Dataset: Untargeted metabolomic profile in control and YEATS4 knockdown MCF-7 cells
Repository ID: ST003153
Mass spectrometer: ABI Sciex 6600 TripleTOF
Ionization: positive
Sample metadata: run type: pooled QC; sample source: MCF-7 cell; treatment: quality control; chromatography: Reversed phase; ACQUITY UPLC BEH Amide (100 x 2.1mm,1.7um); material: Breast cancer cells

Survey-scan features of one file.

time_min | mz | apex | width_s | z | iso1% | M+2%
0.34 | 136.066 | 4.1e4 | 22 | - | - | -
0.36 | 250.998 | 2.7e4 | 3 | - | - | -
0.42 | 136.078 | 3.8e4 | 6 | 1 | 5 | -
0.52 | 369.368 | 4.5e4 | 3 | 1 | 27 | -
0.52 | 444.401 | 2.7e4 | 2 | - | - | -
0.54 | 393.303 | 7.8e6 | 3 | 1 | 29 | 3
0.54 | 376.276 | 7.4e6 | 3 | 1 | 28 | 3
0.54 | 338.356 | 1.1e6 | 3 | - | - | -
0.54 | 398.257 | 8.6e4 | 2 | - | - | -
0.54 | 228.205 | 5.4e4 | 3 | 1 | 15 | -
0.54 | 226.188 | 4.3e4 | 2 | - | - | -
0.54 | 244.200 | 3.0e4 | 2 | - | - | -
0.54 | 753.550 | 2.3e4 | 3 | - | - | -
0.54 | 431.282 | 1.9e4 | 2 | - | - | -
0.54 | 336.340 | 1.7e4 | 4 | - | - | -
0.55 | 282.290 | 2.2e5 | 3 | 1 | 17 | -
0.55 | 401.358 | 7.4e4 | 3 | 1 | 31 | 5
0.55 | 256.272 | 6.4e4 | 2 | 1 | 17 | -
0.55 | 284.307 | 4.6e4 | 3 | - | - | -
0.55 | 310.322 | 3.6e4 | 3 | - | - | -
0.55 | 485.305 | 2.1e4 | 2 | - | - | -
0.56 | 520.527 | 4.2e4 | 3 | 1 | 45 | -
0.56 | 477.364 | 4.0e4 | 4 | - | - | -
0.56 | 518.513 | 3.2e4 | 2 | 1 | 33 | -
0.56 | 492.495 | 2.4e4 | 3 | - | - | -
0.56 | 280.274 | 2.1e4 | 2 | 1 | 23 | -
0.56 | 540.556 | 2.0e4 | 3 | 1 | 40 | -
0.56 | 538.540 | 1.7e4 | 3 | 1 | 39 | -
0.57 | 474.379 | 2.5e4 | 4 | 1 | 28 | 17
0.57 | 326.320 | 1.8e4 | 3 | - | - | -
0.58 | 415.229 | 2.1e6 | 2 | 1 | 24 | 3
0.58 | 432.256 | 2.2e5 | 2 | - | - | -
0.58 | 119.089 | 7.6e4 | 2 | - | - | -
0.58 | 550.288 | 2.6e4 | 2 | 1 | 32 | -
0.58 | 272.268 | 2.3e4 | 3 | - | - | -
0.58 | 460.285 | 2.0e4 | 2 | - | - | -
0.58 | 295.130 | 1.8e4 | 2 | 1 | 15 | -
0.58 | 397.216 | 1.7e4 | 2 | - | - | -
0.59 | 228.204 | 9.6e4 | 3 | 1 | 11 | -
0.59 | 281.148 | 3.2e4 | 2 | 1 | 17 | -
0.59 | 135.085 | 1.7e4 | 2 | - | - | -
0.60 | 867.554 | 1.7e5 | 3 | 1 | 49 | 21
0.60 | 849.545 | 5.3e4 | 5 | 1 | 51 | 25
0.60 | 889.536 | 5.2e4 | 3 | 1 | 58 | 21
0.60 | 388.200 | 3.6e4 | 3 | - | - | -
0.60 | 404.222 | 2.2e4 | 2 | - | - | -
0.61 | 884.581 | 7.6e4 | 4 | 1 | 86 | -
0.62 | 385.290 | 2.0e6 | 4 | 1 | 26 | -
0.62 | 365.319 | 6.4e4 | 4 | 1 | 30 | -
0.62 | 389.321 | 5.3e4 | 4 | 1 | 27 | -
0.63 | 387.304 | 1.9e5 | 4 | 1 | 23 | -
0.63 | 821.568 | 1.8e5 | 3 | 1 | 43 | 17
0.63 | 838.595 | 1.5e5 | 3 | 1 | 49 | 17
0.63 | 361.288 | 8.8e4 | 4 | 1 | 25 | -
0.63 | 843.551 | 4.7e4 | 4 | 1 | 47 | -
0.63 | 415.337 | 3.3e4 | 4 | 1 | 32 | -
0.63 | 810.563 | 2.7e4 | 3 | 1 | 47 | -
0.63 | 367.334 | 2.7e4 | 4 | 1 | 23 | -
0.63 | 819.552 | 2.2e4 | 3 | 1 | 54 | -
0.63 | 878.591 | 2.1e4 | 3 | 1 | 52 | 20
0.63 | 649.545 | 2.0e4 | 3 | 1 | 49 | -
0.63 | 353.318 | 1.9e4 | 3 | 1 | 24 | -
0.63 | 836.578 | 1.7e4 | 3 | 1 | 52 | -
0.64 | 339.304 | 2.8e6 | 4 | 1 | 18 | 2
0.64 | 363.303 | 1.0e5 | 4 | 1 | 26 | -
0.64 | 803.558 | 9.9e4 | 4 | 1 | 43 | -
0.64 | 793.537 | 3.2e4 | 3 | 1 | 51 | -
0.64 | 795.550 | 3.0e4 | 3 | - | - | -
0.64 | 359.272 | 2.8e4 | 3 | 1 | 24 | -
0.65 | 311.271 | 8.9e5 | 3 | 1 | 18 | -
0.65 | 337.287 | 3.1e5 | 3 | 1 | 19 | -
0.65 | 313.287 | 1.7e5 | 3 | 1 | 19 | 2
0.65 | 325.287 | 8.2e4 | 3 | 1 | 22 | -
0.65 | 785.545 | 4.0e4 | 3 | 1 | 45 | 22
0.65 | 335.271 | 3.3e4 | 3 | 1 | 27 | -
0.65 | 797.566 | 1.9e4 | 3 | 1 | 48 | 29
0.65 | 777.540 | 1.8e4 | 3 | 1 | 45 | -
0.66 | 316.334 | 2.0e5 | 3 | 1 | 20 | -
0.66 | 80.051 | 7.0e4 | 3 | - | - | -
0.66 | 285.254 | 5.2e4 | 3 | 1 | 19 | -
0.66 | 747.549 | 2.2e4 | 3 | 1 | 50 | -
0.68 | 300.301 | 8.2e4 | 2 | 1 | 19 | -
0.68 | 558.460 | 3.6e4 | 3 | 1 | 47 | -
0.68 | 74.062 | 2.0e4 | 2 | - | - | -
0.69 | 288.301 | 8.4e5 | 3 | 1 | 14 | 1
0.70 | 136.066 | 3.1e4 | 4 | 1 | 7 | -
0.70 | 130.069 | 1.8e4 | 4 | 1 | 14 | -
0.71 | 298.286 | 1.8e4 | 3 | - | - | -
0.72 | 625.547 | 1.2e5 | 3 | 1 | 37 | 25
0.72 | 649.548 | 1.0e5 | 3 | 1 | 42 | -
0.72 | 623.531 | 7.0e4 | 3 | 1 | 39 | -
0.72 | 651.561 | 5.6e4 | 3 | 1 | 35 | 17
0.72 | 355.077 | 4.4e4 | 2 | 1 | 19 | -
0.73 | 603.562 | 6.9e5 | 3 | 1 | 37 | 11
0.73 | 601.546 | 1.1e5 | 3 | 1 | 35 | -
0.73 | 599.529 | 9.3e4 | 3 | 1 | 37 | -
0.73 | 589.544 | 5.0e4 | 3 | 1 | 37 | -
0.73 | 597.513 | 3.9e4 | 3 | 1 | 41 | -
0.74 | 577.544 | 1.3e6 | 3 | 1 | 35 | 6
0.74 | 575.529 | 7.2e5 | 3 | 1 | 35 | -
0.74 | 549.511 | 5.2e5 | 3 | 1 | 31 | 12
0.74 | 547.495 | 2.1e5 | 3 | 1 | 34 | -
0.74 | 521.477 | 1.3e5 | 3 | 1 | 31 | -
0.74 | 523.492 | 5.6e4 | 2 | 1 | 31 | -
0.74 | 573.510 | 4.9e4 | 3 | 1 | 41 | -
0.74 | 563.525 | 4.6e4 | 3 | 1 | 39 | -
0.74 | 764.574 | 2.8e4 | 3 | 1 | 43 | -
0.74 | 771.549 | 2.2e4 | 3 | 1 | 44 | -
0.74 | 591.558 | 2.1e4 | 3 | 1 | 41 | -
0.74 | 749.564 | 1.7e4 | 4 | 1 | 51 | 17
0.76 | 114.094 | 5.6e4 | 2 | - | - | -
0.78 | 806.604 | 4.2e5 | 15 | - | - | -
0.78 | 836.650 | 1.4e5 | 8 | - | - | -
0.78 | 288.301 | 6.2e4 | 4 | 1 | 17 | -
0.78 | 794.603 | 3.3e4 | 9 | - | - | -
0.79 | 760.617 | 1.3e6 | 8 | 1 | 34 | -
0.79 | 786.635 | 8.8e5 | 7 | - | - | -
0.79 | 782.604 | 7.9e5 | 8 | 1 | 40 | -
0.79 | 784.619 | 5.7e5 | 7 | 1 | 40 | -
0.79 | 780.587 | 5.1e5 | 7 | 1 | 43 | -
0.79 | 746.601 | 3.9e5 | 7 | 1 | 40 | 11
0.79 | 756.586 | 3.0e5 | 8 | 1 | 46 | -
0.79 | 834.637 | 2.4e5 | 8 | - | - | -
0.79 | 810.632 | 2.1e5 | 9 | - | - | -
0.79 | 754.570 | 1.6e5 | 4 | 1 | 41 | -
0.79 | 772.619 | 1.5e5 | 7 | - | - | -
0.79 | 804.587 | 7.8e4 | 10 | 1 | 47 | -
0.79 | 778.570 | 7.6e4 | 7 | - | - | -
0.79 | 884.653 | 2.4e4 | 4 | 1 | 52 | -
0.79 | 318.312 | 1.8e4 | 2 | 1 | 23 | -
0.80 | 732.587 | 6.3e6 | 3 | 1 | 37 | 9
0.80 | 730.572 | 2.4e6 | 4 | 1 | 49 | -
0.80 | 718.569 | 5.9e5 | 3 | 1 | 41 | 27
0.80 | 752.552 | 5.0e4 | 4 | 1 | 42 | -
0.80 | 728.550 | 3.7e4 | 6 | 1 | 47 | -
0.81 | 704.554 | 3.7e6 | 3 | 1 | 37 | 28
0.81 | 692.553 | 1.9e5 | 3 | 1 | 42 | 9
0.81 | 702.535 | 5.4e4 | 3 | 1 | 46 | -
0.81 | 726.534 | 5.0e4 | 2 | 1 | 47 | -
0.81 | 768.584 | 3.9e4 | 8 | 1 | 40 | -
0.81 | 690.535 | 3.3e4 | 4 | 1 | 47 | -
0.81 | 770.601 | 3.1e4 | 7 | 1 | 37 | -
0.81 | 688.520 | 2.0e4 | 5 | 1 | 54 | -
0.81 | 813.653 | 1.7e4 | 6 | 1 | 81 | -
0.82 | 678.536 | 7.9e5 | 4 | 1 | 37 | 9
0.82 | 832.621 | 1.9e5 | 6 | 1 | 50 | -
0.82 | 862.668 | 1.2e5 | 7 | 1 | 48 | 20
0.82 | 835.640 | 1.0e5 | 8 | - | - | -
0.82 | 773.622 | 6.3e4 | 7 | - | - | -
0.82 | 676.519 | 4.6e4 | 4 | 1 | 41 | -
0.82 | 740.551 | 3.1e4 | 7 | 1 | 51 | -
0.82 | 860.651 | 3.0e4 | 8 | 1 | 55 | -
0.82 | 796.618 | 2.9e4 | 9 | - | - | -
0.82 | 838.662 | 2.1e4 | 6 | 1 | 29 | 17
0.82 | 775.636 | 1.8e4 | 7 | - | - | -
0.83 | 808.621 | 7.6e5 | 8 | 1 | 44 | -
0.83 | 766.570 | 7.4e4 | 30 | 1 | 47 | -
0.83 | 790.572 | 3.2e4 | 8 | 1 | 50 | -
0.83 | 792.586 | 2.4e4 | 24 | 1 | 51 | -
0.83 | 765.558 | 2.0e4 | 36 | - | - | -
0.84 | 123.059 | 9.1e5 | 4 | 1 | 5 | -
0.84 | 807.610 | 1.9e5 | 17 | - | - | -
0.84 | 80.051 | 2.8e4 | 4 | - | - | -
0.85 | 282.290 | 3.5e4 | 7 | 1 | 21 | 5
0.85 | 300.301 | 2.9e4 | 8 | 1 | 22 | 5
0.95 | 239.158 | 2.4e4 | 7 | 1 | 11 | 2
1.13 | 274.284 | 1.6e5 | 6 | 1 | 18 | 2
1.19 | 130.090 | 2.6e4 | 8 | 1 | 8 | -
1.23 | 738.537 | 4.3e4 | 32 | - | - | -
1.29 | 739.540 | 2.2e4 | 31 | - | - | -
1.34 | 298.108 | 3.7e4 | 10 | 1 | 14 | -
1.44 | 742.568 | 1.7e4 | 36 | - | - | -
1.45 | 758.604 | 3.4e6 | 25 | - | - | -
1.48 | 762.623 | 8.0e4 | 25 | 1 | 22 | -
1.49 | 759.607 | 1.4e6 | 28 | - | - | -
1.54 | 744.586 | 2.1e5 | 23 | 1 | 45 | -
1.54 | 748.608 | 3.9e4 | 35 | 1 | 27 | 9
1.57 | 717.556 | 3.1e4 | 24 | - | - | -
1.59 | 732.586 | 6.8e6 | 15 | 1 | 37 | 8
1.60 | 752.552 | 3.4e4 | 33 | - | - | -
1.62 | 716.553 | 7.3e4 | 20 | - | - | -
1.63 | 730.571 | 2.6e6 | 16 | 1 | 44 | -
1.64 | 718.570 | 6.1e5 | 14 | 1 | 39 | 27
1.66 | 728.551 | 3.3e4 | 26 | 1 | 48 | -
1.69 | 298.108 | 3.1e4 | 10 | 1 | 17 | 10
1.70 | 704.555 | 4.5e6 | 11 | 1 | 36 | -
1.70 | 706.567 | 1.5e6 | 11 | 1 | 31 | 6
1.70 | 726.534 | 4.9e4 | 12 | 1 | 39 | -
1.71 | 703.539 | 2.9e4 | 12 | - | - | -
1.72 | 688.520 | 4.7e4 | 14 | 1 | 47 | -
1.73 | 690.535 | 5.4e4 | 12 | 1 | 51 | -
1.74 | 702.537 | 6.2e4 | 12 | - | - | -
1.76 | 692.553 | 2.6e5 | 12 | 1 | 44 | 10
1.79 | 678.538 | 2.1e6 | 7 | 1 | 35 | 7
1.79 | 676.520 | 9.4e4 | 7 | 1 | 43 | -
1.79 | 700.518 | 2.6e4 | 9 | 1 | 40 | -
1.80 | 150.060 | 3.1e4 | 20 | 1 | 12 | -
1.85 | 650.502 | 2.3e4 | 7 | 1 | 49 | 14
1.94 | 136.066 | 1.7e4 | 20 | - | - | -
1.95 | 226.188 | 5.2e4 | 7 | 1 | 20 | 2
1.96 | 776.613 | 2.2e4 | 15 | 1 | 50 | -
2.02 | 884.654 | 4.0e4 | 3 | 1 | 50 | -
2.06 | 832.624 | 2.8e5 | 3 | 1 | 50 | -
2.06 | 860.654 | 3.6e4 | 4 | 1 | 52 | -
2.06 | 890.701 | 1.9e4 | 4 | 1 | 57 | -
2.07 | 862.670 | 2.1e5 | 3 | 1 | 48 | 22
2.07 | 830.603 | 2.4e4 | 4 | 1 | 50 | -
2.07 | 822.635 | 2.1e4 | 5 | 1 | 48 | -
2.07 | 820.620 | 1.8e4 | 4 | 1 | 47 | -
2.08 | 808.623 | 1.1e6 | 3 | 1 | 39 | 21
2.08 | 806.606 | 5.1e5 | 3 | 1 | 47 | -
2.09 | 834.637 | 2.2e5 | 4 | 1 | 51 | -
2.09 | 836.652 | 1.5e5 | 5 | 1 | 44 | 20
2.09 | 804.589 | 8.0e4 | 3 | 1 | 51 | -
2.09 | 794.603 | 4.2e4 | 4 | 1 | 46 | -
2.09 | 796.619 | 3.6e4 | 4 | 1 | 46 | -
2.10 | 782.605 | 1.2e6 | 3 | 1 | 43 | -
2.10 | 780.589 | 5.9e5 | 3 | 1 | 43 | -
2.10 | 814.665 | 4.3e4 | 4 | 1 | 41 | 14
2.11 | 778.571 | 7.0e4 | 3 | 1 | 58 | -
2.11 | 792.586 | 3.6e4 | 7 | 1 | 48 | -
2.11 | 230.256 | 2.7e4 | 9 | 1 | 20 | -
2.11 | 800.649 | 2.3e4 | 3 | 1 | 51 | -
2.11 | 798.631 | 1.7e4 | 4 | 1 | 51 | -
2.12 | 786.637 | 2.2e6 | 3 | 1 | 41 | 12
2.12 | 784.620 | 8.7e5 | 3 | 1 | 44 | -
2.12 | 754.569 | 1.8e5 | 6 | 1 | 42 | -
2.12 | 768.585 | 7.1e4 | 5 | 1 | 40 | -
2.12 | 790.570 | 6.6e4 | 3 | 1 | 58 | -
2.13 | 772.619 | 2.6e5 | 3 | 1 | 46 | -
2.13 | 766.571 | 1.9e5 | 4 | 1 | 45 | -
2.13 | 770.601 | 3.5e4 | 4 | 1 | 46 | -
2.14 | 758.603 | 6.6e6 | 4 | 1 | 42 | -
2.14 | 760.617 | 3.0e6 | 4 | 1 | 36 | 8
2.14 | 756.585 | 3.6e5 | 4 | 1 | 41 | -
2.14 | 764.555 | 8.7e4 | 4 | 1 | 50 | -
2.15 | 746.602 | 6.0e5 | 4 | 1 | 42 | 11
2.15 | 744.585 | 3.1e5 | 4 | 1 | 45 | -
2.15 | 740.551 | 6.1e4 | 6 | 1 | 47 | -
2.16 | 738.536 | 8.2e4 | 3 | 1 | 45 | -
2.17 | 732.588 | 9.3e6 | 3 | 1 | 38 | 10
2.17 | 730.571 | 2.9e6 | 3 | 1 | 42 | -
2.17 | 752.552 | 5.6e4 | 5 | 1 | 54 | -
2.18 | 718.570 | 8.1e5 | 3 | 1 | 39 | 26
2.19 | 728.549 | 5.2e4 | 4 | 1 | 47 | -
2.19 | 742.568 | 4.9e4 | 4 | 1 | 51 | -
2.20 | 704.555 | 5.2e6 | 3 | 1 | 36 | -
2.20 | 706.567 | 2.4e6 | 3 | 1 | 33 | 6
2.20 | 726.535 | 9.2e4 | 3 | 1 | 43 | -
2.20 | 702.535 | 6.1e4 | 4 | 1 | 47 | -
2.21 | 692.552 | 3.9e5 | 3 | 1 | 38 | 8
2.21 | 716.552 | 2.9e5 | 4 | 1 | 47 | -
2.21 | 714.535 | 5.2e4 | 4 | 1 | 50 | -
2.21 | 575.526 | 3.5e4 | 3 | 1 | 42 | -
2.23 | 678.538 | 2.8e6 | 3 | 1 | 32 | 7
2.23 | 688.521 | 2.4e5 | 3 | 1 | 38 | -
2.23 | 690.536 | 1.2e5 | 4 | 1 | 40 | -
2.23 | 676.518 | 8.8e4 | 3 | 1 | 44 | -
2.23 | 700.518 | 4.3e4 | 3 | 1 | 39 | -
2.23 | 547.494 | 1.9e4 | 4 | 1 | 47 | -
2.26 | 650.502 | 2.8e4 | 3 | 1 | 32 | -
2.27 | 662.504 | 4.6e4 | 3 | 1 | 37 | -
2.28 | 252.119 | 4.9e4 | 6 | 1 | 11 | -
2.30 | 230.256 | 4.2e4 | 3 | 1 | 15 | -
2.31 | 318.313 | 2.4e4 | 4 | 1 | 22 | -
2.32 | 331.218 | 1.4e5 | 6 | 1 | 18 | 4
2.32 | 776.614 | 2.3e4 | 5 | 1 | 49 | -
2.33 | 426.375 | 3.0e4 | 5 | 1 | 25 | -
2.34 | 833.690 | 2.3e4 | 6 | 1 | 51 | -
2.36 | 750.596 | 1.8e4 | 5 | 1 | 48 | -
2.39 | 400.358 | 4.5e4 | 5 | 1 | 25 | 4
2.41 | 705.616 | 1.2e5 | 5 | - | - | -
2.42 | 398.341 | 2.0e4 | 7 | 1 | 27 | -
2.43 | 677.588 | 6.4e4 | 5 | 1 | 26 | -
2.44 | 729.621 | 2.0e4 | 9 | - | - | -
2.45 | 436.373 | 2.0e4 | 6 | 1 | 28 | 5
2.48 | 434.357 | 2.8e4 | 8 | 1 | 31 | -
2.48 | 372.325 | 2.4e4 | 5 | 1 | 28 | 5
2.49 | 706.568 | 1.8e4 | 4 | - | - | -
2.49 | 508.395 | 1.7e4 | 6 | 1 | 31 | -
2.50 | 136.067 | 3.1e6 | 6 | 1 | 5 | -
2.50 | 703.606 | 5.6e5 | 14 | 1 | 34 | -
2.50 | 701.590 | 2.8e5 | 11 | 1 | 40 | -
2.51 | 119.039 | 1.1e5 | 6 | 1 | 7 | -
2.52 | 741.560 | 1.7e4 | 6 | - | - | -
2.53 | 725.587 | 9.4e4 | 5 | 1 | 40 | 16
2.53 | 723.572 | 5.2e4 | 5 | 1 | 46 | -
2.54 | 697.554 | 5.7e4 | 3 | 1 | 42 | 16
2.54 | 426.374 | 2.1e4 | 3 | - | - | -
2.55 | 408.340 | 2.4e4 | 6 | 1 | 31 | 6
2.56 | 675.572 | 3.1e5 | 4 | 1 | 37 | -
2.56 | 833.689 | 5.8e4 | 3 | 1 | 52 | 27
2.56 | 689.587 | 4.3e4 | 7 | 1 | 40 | 15
2.56 | 673.556 | 3.0e4 | 4 | 1 | 42 | -
2.56 | 805.654 | 2.6e4 | 3 | 1 | 51 | -
2.56 | 807.671 | 2.0e4 | 3 | - | - | -
2.56 | 480.361 | 1.7e4 | 5 | 1 | 36 | 10
2.57 | 113.038 | 1.6e5 | 4 | 1 | 5 | 1
2.57 | 245.086 | 1.9e4 | 4 | 1 | 15 | -
2.58 | 813.719 | 5.2e4 | 3 | 1 | 46 | 13
2.58 | 811.699 | 3.8e4 | 5 | 1 | 49 | -
2.58 | 606.474 | 3.4e4 | 4 | 1 | 34 | 12
2.58 | 400.357 | 3.4e4 | 3 | 1 | 26 | -
2.59 | 705.620 | 3.7e5 | 3 | 1 | 33 | 8
2.59 | 331.218 | 2.0e5 | 3 | 1 | 17 | 5
2.59 | 785.686 | 1.9e4 | 3 | - | - | -
2.62 | 137.051 | 3.0e6 | 4 | 1 | 4 | -
2.62 | 677.584 | 4.3e4 | 7 | 1 | 35 | 8
2.62 | 110.038 | 2.7e4 | 6 | - | - | -
2.64 | 295.078 | 1.7e4 | 4 | 1 | 18 | -
2.65 | 159.032 | 1.1e5 | 5 | 1 | 8 | -
2.65 | 372.327 | 2.2e4 | 3 | 1 | 21 | -
2.66 | 114.070 | 5.7e5 | 5 | 1 | 4 | -
2.66 | 404.159 | 1.2e5 | 6 | 1 | 17 | 4
2.66 | 250.113 | 2.0e4 | 4 | - | - | -
2.67 | 703.605 | 5.4e5 | 3 | 1 | 41 | -
2.67 | 725.587 | 1.2e5 | 3 | 1 | 44 | -
2.67 | 723.572 | 4.5e4 | 3 | 1 | 40 | -
2.67 | 741.562 | 2.0e4 | 4 | 1 | 71 | -
2.68 | 701.587 | 2.0e5 | 3 | 1 | 44 | -
2.69 | 268.116 | 9.4e6 | 6 | 1 | 9 | 1
2.69 | 689.587 | 3.2e4 | 4 | 1 | 57 | 16
2.70 | 675.572 | 1.9e5 | 3 | 1 | 40 | -
2.70 | 697.553 | 3.7e4 | 2 | 1 | 34 | -
2.70 | 550.408 | 2.9e4 | 5 | 1 | 40 | -
2.70 | 543.207 | 1.9e4 | 5 | - | - | -
2.72 | 238.116 | 2.1e4 | 2 | - | - | -
2.72 | 192.108 | 1.7e4 | 2 | - | - | -
2.73 | 524.392 | 1.7e5 | 4 | 1 | 25 | 7
2.73 | 372.093 | 4.2e4 | 6 | 1 | 16 | 6
2.75 | 522.377 | 2.4e5 | 4 | 1 | 31 | -
2.75 | 606.474 | 2.4e4 | 3 | 1 | 47 | 16
2.76 | 510.377 | 2.1e4 | 6 | 1 | 31 | 7
2.77 | 510.373 | 2.3e4 | 6 | 1 | 28 | 6
2.79 | 496.362 | 1.0e6 | 4 | 1 | 22 | 3
2.79 | 508.360 | 2.0e4 | 6 | 1 | 30 | -
2.81 | 146.122 | 5.0e4 | 3 | 1 | 7 | -
2.81 | 721.616 | 1.8e4 | 3 | 1 | 42 | 11
2.82 | 494.345 | 2.2e5 | 4 | 1 | 20 | -
2.82 | 550.410 | 4.0e4 | 3 | 1 | 28 | -
2.85 | 524.393 | 2.3e5 | 3 | 1 | 21 | 4
2.85 | 482.345 | 1.4e5 | 4 | 1 | 21 | 3
2.85 | 158.122 | 2.1e4 | 3 | - | - | -
2.87 | 522.378 | 2.9e5 | 3 | 1 | 24 | -
2.87 | 480.329 | 1.5e5 | 4 | 1 | 22 | -
2.88 | 468.329 | 2.2e5 | 3 | 1 | 20 | 3
2.88 | 510.375 | 2.0e4 | 3 | 1 | 25 | -
2.89 | 651.562 | 3.7e4 | 3 | 1 | 35 | 23
2.89 | 649.546 | 2.9e4 | 3 | 1 | 43 | -
2.90 | 496.362 | 9.9e5 | 3 | 1 | 21 | 3
2.90 | 625.545 | 6.8e4 | 3 | 1 | 41 | -
2.90 | 627.561 | 4.8e4 | 3 | 1 | 36 | 13
2.90 | 376.204 | 2.0e4 | 3 | 1 | 16 | -
2.91 | 454.311 | 7.6e4 | 4 | 1 | 20 | 4
2.91 | 623.530 | 6.2e4 | 3 | 1 | 44 | -
2.92 | 599.529 | 3.4e4 | 3 | 1 | 41 | -
2.93 | 494.345 | 1.4e5 | 3 | 1 | 22 | -
2.96 | 482.346 | 1.5e5 | 3 | 1 | 19 | 3
2.96 | 603.559 | 2.9e4 | 3 | 1 | 41 | 26
2.97 | 480.329 | 1.1e5 | 3 | 1 | 21 | -
2.97 | 354.159 | 3.1e4 | 4 | 1 | 18 | 3
2.98 | 468.329 | 1.7e5 | 3 | 1 | 21 | 3
2.98 | 575.529 | 9.8e4 | 3 | 1 | 37 | -
2.98 | 577.542 | 4.7e4 | 3 | 1 | 31 | 5
2.99 | 110.069 | 3.6e5 | 3 | 1 | 5 | -
2.99 | 185.104 | 1.2e5 | 3 | - | - | -
2.99 | 82.072 | 2.6e4 | 3 | - | - | -
3.00 | 549.512 | 5.4e4 | 3 | 1 | 34 | 7
3.00 | 547.495 | 1.7e4 | 3 | 1 | 38 | -
3.01 | 454.312 | 8.9e4 | 3 | 1 | 19 | 3
3.01 | 126.026 | 1.7e4 | 3 | - | - | -
3.04 | 268.116 | 1.7e5 | 7 | 1 | 9 | -
3.04 | 452.295 | 2.2e4 | 3 | 1 | 22 | -
3.05 | 136.066 | 4.1e4 | 21 | - | - | -
3.05 | 284.110 | 2.7e4 | 8 | 1 | 10 | -
3.05 | 288.228 | 2.0e4 | 3 | 1 | 16 | -
3.21 | 275.154 | 3.6e4 | 4 | 1 | 12 | 4
3.33 | 166.093 | 3.4e4 | 3 | - | - | -
3.33 | 295.142 | 3.4e4 | 3 | 1 | 13 | -
3.38 | 260.197 | 2.9e5 | 3 | 1 | 12 | 1
3.39 | 137.051 | 5.8e5 | 5 | 1 | 4 | -
3.39 | 559.176 | 1.2e5 | 4 | 1 | 22 | 4
3.39 | 269.100 | 1.0e5 | 5 | 1 | 11 | 2
3.40 | 291.083 | 1.6e5 | 8 | 1 | 11 | 2
3.40 | 307.056 | 8.3e4 | 6 | 1 | 11 | 7
3.41 | 124.043 | 8.7e4 | 3 | 1 | 6 | -
3.41 | 327.154 | 2.4e4 | 6 | - | - | -
3.41 | 127.101 | 1.8e4 | 6 | 1 | 6 | -
3.49 | 98.978 | 6.0e4 | 33 | 1 | 2 | -
3.51 | 152.062 | 3.0e5 | 5 | 1 | 5 | -
3.51 | 174.045 | 7.8e4 | 5 | 1 | 5 | -
3.51 | 325.101 | 2.0e4 | 4 | 1 | 15 | -
3.53 | 207.121 | 3.3e4 | 4 | 1 | 10 | -
3.55 | 256.975 | 2.8e4 | 27 | - | - | -
3.59 | 283.126 | 3.7e4 | 8 | - | - | -
3.60 | 265.115 | 5.5e4 | 7 | - | - | -
3.62 | 271.086 | 5.6e4 | 4 | 1 | 11 | 3
3.67 | 200.056 | 4.9e5 | 3 | 1 | 7 | 30
3.67 | 154.047 | 4.2e5 | 3 | 1 | 6 | 29
3.67 | 118.069 | 2.6e4 | 3 | - | - | -
